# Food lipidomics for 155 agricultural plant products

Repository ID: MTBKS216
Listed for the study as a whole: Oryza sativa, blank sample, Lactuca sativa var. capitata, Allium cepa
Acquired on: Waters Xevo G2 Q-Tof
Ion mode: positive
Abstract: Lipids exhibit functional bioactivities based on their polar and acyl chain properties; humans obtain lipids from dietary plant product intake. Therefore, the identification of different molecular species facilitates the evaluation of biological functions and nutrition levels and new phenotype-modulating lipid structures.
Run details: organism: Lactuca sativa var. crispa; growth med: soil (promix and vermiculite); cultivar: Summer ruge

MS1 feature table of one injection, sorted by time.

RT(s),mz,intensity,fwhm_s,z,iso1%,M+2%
438,188.956,8.0e2,6,-,-,-
438,1467.962,4.9e2,2,-,-,-
438,890.515,3.6e2,2,-,-,-
439,782.572,9.0e2,6,1,58,82
439,894.546,7.7e2,2,-,-,-
439,983.272,6.6e2,4,-,-,-
439,1465.013,5.4e2,4,-,-,-
439,872.690,3.4e2,3,-,-,-
439,941.654,3.1e2,3,-,-,-
439,147.928,1.0e3,3,-,-,-
439,688.665,4.8e2,3,-,-,-
439,892.544,4.7e2,6,-,-,-
439,981.295,4.7e2,2,-,-,-
439,891.539,3.3e2,3,-,-,-
439,898.727,3.2e2,3,-,-,-
439,1039.888,6.4e2,1,-,-,-
439,981.277,6.3e2,2,-,-,-
439,190.954,6.0e2,4,-,-,-
439,794.726,5.6e2,3,-,-,-
439,982.267,4.6e2,3,-,-,-
439,1466.034,3.7e2,3,-,-,-
439,715.496,3.3e2,5,-,-,-
440,907.750,9.2e2,4,-,-,-
440,595.487,6.9e2,5,-,-,-
440,691.518,5.3e2,3,-,-,-
440,622.610,5.0e2,6,-,-,-
440,757.568,4.4e2,6,-,-,-
440,1449.975,4.2e2,3,-,-,-
440,623.617,3.9e2,3,-,-,-
440,829.713,1.5e3,3,1,73,-
440,695.465,4.7e2,3,-,-,-
440,1003.849,4.6e2,3,-,-,-
440,751.725,4.5e2,2,-,-,-
440,831.695,3.6e2,3,-,-,-
440,207.155,3.4e2,3,-,-,-
441,748.628,6.3e2,2,-,-,-
441,870.720,5.8e2,3,-,-,-
441,752.667,3.3e2,3,-,-,-
441,1024.833,6.5e2,2,-,-,-
441,871.664,5.7e2,3,-,-,-
